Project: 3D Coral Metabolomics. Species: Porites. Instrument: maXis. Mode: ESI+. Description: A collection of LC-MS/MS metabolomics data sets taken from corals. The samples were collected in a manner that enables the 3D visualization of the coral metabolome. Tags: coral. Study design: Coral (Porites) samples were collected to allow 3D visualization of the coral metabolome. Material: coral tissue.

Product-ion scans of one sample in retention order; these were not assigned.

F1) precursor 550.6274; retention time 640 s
|#|Product m/z|Height [%]|
|-----|-----|-----|
|1|550.6241|100|
|2|305.1387|41|
|3|195.0257|25|
|4|162.0489|24|
|5|193.0143|20|
|6|209.0750|20|
|7|147.0161|19|
|8|385.1801|17|
|9|81.0722|16|
|10|216.1207|15|
|11|184.0394|15|
|12|206.0908|15|
|13|230.9850|15|
|14|146.1098|15|
|15|173.1360|14|
|16|214.0072|14|
|17|393.2231|14|
|18|194.1163|14|

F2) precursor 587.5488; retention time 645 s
|#|Product m/z|Height [%]|
|-----|-----|-----|
|1|587.5490|100|
|2|137.0612|15|
|3|123.0411|15|
|4|176.0531|14|
|5|168.0370|13|
|6|248.9586|13|
|7|332.9626|13|
|8|170.0840|12|
|9|87.0435|12|
|10|162.9027|12|
|11|165.9256|12|
|12|343.2220|12|
|13|406.1660|12|
|14|184.1309|12|
|15|266.9753|12|
|16|281.1507|12|
|17|95.0844|12|
|18|335.8525|12|

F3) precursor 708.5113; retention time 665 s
|#|Product m/z|Height [%]|
|-----|-----|-----|
|1|551.3295|100|
|2|607.3934|87|
|3|663.4614|39|
|4|496.2692|29|
|5|552.3328|28|
|6|495.2622|27|
|7|608.3981|25|
|8|664.4549|24|
|9|665.4589|21|
|10|553.3448|16|
|11|369.0269|15|
|12|272.9133|14|
|13|399.2063|13|
|14|405.1980|13|
|15|531.3209|13|
|16|393.9888|13|
|17|446.8587|12|
|18|254.9414|12|

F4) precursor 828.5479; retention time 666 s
|#|Product m/z|Height [%]|
|-----|-----|-----|
|1|166.0995|100|
|2|167.1015|27|
|3|165.1115|24|
|4|164.1250|15|
|5|163.0987|11|
|6|162.1049|9|
|7|166.1360|8|
|8|341.7991|8|
|9|149.0852|7|
|10|167.1303|7|
|11|124.0873|7|
|12|580.6691|7|
|13|148.0907|7|
|14|97.0798|7|
|15|357.2543|7|
|16|385.1964|7|
|17|321.8604|6|
|18|685.4160|6|

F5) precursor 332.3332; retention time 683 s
|#|Product m/z|Height [%]|
|-----|-----|-----|
|1|149.0611|100|
|2|105.0354|39|
|3|332.3319|30|
|4|240.2678|25|
|5|330.3286|17|
|6|150.0650|14|
|7|165.0230|12|
|8|82.9461|12|
|9|123.0853|11|
|10|269.1233|11|
|11|163.0043|11|
|12|165.1098|11|
|13|274.1193|11|
|14|249.1407|10|
|15|91.0545|9|
|16|174.1024|9|
|17|219.1028|9|
|18|233.1140|9|

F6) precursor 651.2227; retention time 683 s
|#|Product m/z|Height [%]|
|-----|-----|-----|
|1|337.1066|100|
|2|338.1076|34|
|3|233.0317|22|
|4|255.2361|20|
|5|649.4363|17|
|6|508.3434|15|
|7|179.1029|15|
|8|297.1508|14|
|9|247.1210|14|
|10|309.0202|13|
|11|366.0044|13|
|12|254.8255|13|
|13|337.1836|13|
|14|333.1260|12|
|15|363.9120|12|
|16|334.3098|12|
|17|316.3064|12|
|18|603.0575|12|

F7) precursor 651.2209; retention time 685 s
|#|Product m/z|Height [%]|
|-----|-----|-----|
|1|337.1050|100|
|2|338.1074|34|
|3|649.2992|19|
|4|196.8648|13|
|5|132.9959|12|
|6|133.0923|11|
|7|180.0404|11|
|8|255.2424|10|
|9|89.0091|10|
|10|295.1188|9|
|11|335.1898|9|
|12|383.2044|9|
|13|339.1407|9|
|14|349.2026|9|
|15|123.0455|9|
|16|457.1354|9|
|17|216.9161|8|
|18|326.1569|8|

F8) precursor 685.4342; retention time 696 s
|#|Product m/z|Height [%]|
|-----|-----|-----|
|1|685.4359|100|
|2|355.0653|36|
|3|431.0905|26|
|4|357.0698|24|
|5|149.0453|22|
|6|239.0973|22|
|7|359.0314|20|
|8|158.9680|17|
|9|109.1057|17|
|10|429.0880|17|
|11|178.0935|17|
|12|225.0426|16|
|13|242.8958|16|
|14|360.0327|16|
|15|361.0234|15|
|16|167.0620|15|
|17|383.0180|15|
|18|176.0726|14|

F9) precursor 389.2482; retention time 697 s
|#|Product m/z|Height [%]|
|-----|-----|-----|
|1|389.2497|100|
|2|149.0248|27|
|3|387.2685|21|
|4|255.1315|16|
|5|191.0268|16|
|6|321.1400|15|
|7|224.1037|14|
|8|180.0699|14|
|9|131.0616|14|
|10|221.1112|14|
|11|387.2334|14|
|12|170.0634|12|
|13|121.0648|12|
|14|138.1363|12|
|15|180.9379|12|
|16|97.0640|11|
|17|116.0545|11|
|18|330.1506|11|

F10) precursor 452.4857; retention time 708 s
|#|Product m/z|Height [%]|
|-----|-----|-----|
|1|452.4841|100|
|2|393.2311|19|
|3|226.9545|19|
|4|158.9766|16|
|5|233.0379|16|
|6|190.0336|15|
|7|107.9708|14|
|8|139.0443|14|
|9|167.0081|14|
|10|279.1637|14|
|11|337.1911|14|
|12|223.8776|13|
|13|232.9814|13|
|14|149.0268|13|
|15|218.9793|12|
|16|190.0994|12|
|17|239.1464|12|
|18|108.9666|12|

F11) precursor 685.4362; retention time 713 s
|#|Product m/z|Height [%]|
|-----|-----|-----|
|1|685.4316|100|
|2|362.8740|17|
|3|267.1227|17|
|4|423.8823|17|
|5|369.1991|16|
|6|364.0108|16|
|7|554.3460|15|
|8|162.9841|15|
|9|380.1796|15|
|10|552.3774|15|
|11|294.9758|15|
|12|255.0141|14|
|13|271.2637|14|
|14|440.2479|14|
|15|362.0262|14|
|16|158.9656|14|
|17|432.0904|14|
|18|528.4971|14|

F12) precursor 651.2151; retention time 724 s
|#|Product m/z|Height [%]|
|-----|-----|-----|
|1|337.1054|100|
|2|338.1089|40|
|3|226.9495|25|
|4|461.2545|17|
|5|252.9705|16|
|6|279.0582|16|
|7|179.0709|15|
|8|365.1491|15|
|9|305.2925|15|
|10|342.0961|15|
|11|349.2770|15|
|12|205.0390|14|
|13|225.1134|14|
|14|258.9556|14|
|15|149.0946|14|
|16|270.9617|14|
|17|235.1301|13|
|18|250.9921|13|

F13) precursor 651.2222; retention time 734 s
|#|Product m/z|Height [%]|
|-----|-----|-----|
|1|337.1073|100|
|2|125.1316|13|
|3|338.1104|12|
|4|591.3655|12|
|5|297.1648|12|
|6|175.0349|11|
|7|135.0017|11|
|8|293.1419|11|
|9|168.0784|11|
|10|242.9145|11|
|11|505.0149|11|
|12|216.9233|11|
|13|190.0145|11|
|14|649.4468|10|
|15|165.0129|10|
|16|412.8479|10|
|17|422.2224|10|
|18|402.8602|10|

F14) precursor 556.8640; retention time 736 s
|#|Product m/z|Height [%]|
|-----|-----|-----|
|1|216.9230|100|
|2|178.0273|71|
|3|158.9666|60|
|4|242.2923|58|
|5|263.9657|55|
|6|226.9550|54|
|7|239.1188|53|
|8|288.9809|53|
|9|327.1972|51|
|10|133.0879|47|
|11|178.9940|47|
|12|263.1085|45|
|13|117.0460|44|
|14|421.9570|44|
|15|509.9991|44|
|16|87.0454|44|
|17|246.8651|43|
|18|176.0697|42|

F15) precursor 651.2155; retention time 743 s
|#|Product m/z|Height [%]|
|-----|-----|-----|
|1|337.1051|100|
|2|338.1064|26|
|3|337.1527|21|
|4|615.4216|15|
|5|357.8813|15|
|6|191.0789|14|
|7|297.1474|13|
|8|147.0145|13|
|9|250.9827|13|
|10|181.0501|13|
|11|233.0347|13|
|12|318.0907|12|
|13|371.1793|12|
|14|416.2837|12|
|15|107.9666|12|
|16|371.9456|12|
|17|205.0448|11|
|18|343.1080|11|

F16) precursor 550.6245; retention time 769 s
|#|Product m/z|Height [%]|
|-----|-----|-----|
|1|550.6262|100|
|2|337.1039|18|
|3|163.0015|18|
|4|233.0267|15|
|5|291.0892|15|
|6|204.9733|15|
|7|105.0086|15|
|8|419.2165|14|
|9|235.0963|14|
|10|101.0701|13|
|11|158.9675|13|
|12|265.9950|13|
|13|199.0208|13|
|14|489.3197|13|
|15|348.2520|13|
|16|104.0048|12|
|17|135.0024|12|
|18|123.0807|12|

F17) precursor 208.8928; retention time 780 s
|#|Product m/z|Height [%]|
|-----|-----|-----|
|1|150.0686|100|
|2|124.0886|29|
|3|148.0922|24|
|4|152.1465|17|
|5|148.0746|14|
|6|174.1156|14|
|7|93.0716|14|
|8|124.1041|14|
|9|165.1150|13|
|10|175.1558|13|
|11|125.0737|13|
|12|151.0726|13|
|13|166.0947|12|
|14|166.1114|12|
|15|167.0902|12|
|16|123.0897|11|
|17|176.0593|11|
|18|198.0940|11|

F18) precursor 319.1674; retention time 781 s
|#|Product m/z|Height [%]|
|-----|-----|-----|
|1|319.1677|100|
|2|278.1380|34|
|3|238.1080|29|
|4|213.1127|26|
|5|198.0883|22|
|6|237.1152|22|
|7|236.1019|20|
|8|111.1247|15|
|9|279.1378|14|
|10|199.1019|14|
|11|107.0597|13|
|12|176.0618|13|
|13|214.1148|13|
|14|247.0303|13|
|15|222.1032|13|
|16|163.9801|12|
|17|162.1247|12|
|18|197.0880|12|

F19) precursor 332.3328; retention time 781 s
|#|Product m/z|Height [%]|
|-----|-----|-----|
|1|149.0610|100|
|2|240.2692|27|
|3|332.3308|23|
|4|105.0374|19|
|5|286.2330|12|
|6|91.0578|12|
|7|169.1727|11|
|8|124.0840|10|
|9|150.0743|10|
|10|166.1155|10|
|11|218.9290|9|
|12|139.0090|9|
|13|195.0255|9|
|14|217.0537|9|
|15|235.8469|9|
|16|167.0361|9|
|17|243.1621|9|
|18|134.0940|8|

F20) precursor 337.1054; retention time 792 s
|#|Product m/z|Height [%]|
|-----|-----|-----|
|1|296.1504|100|
|2|124.0891|26|
|3|148.0891|24|
|4|278.1346|24|
|5|269.1426|23|
|6|297.1503|22|
|7|213.1128|22|
|8|254.1395|19|
|9|230.1430|18|
|10|172.0883|18|
|11|123.9888|17|
|12|130.0370|14|
|13|94.0675|14|
|14|168.0858|14|
|15|149.0920|14|
|16|91.0214|13|
|17|150.0823|13|
|18|321.1680|13|
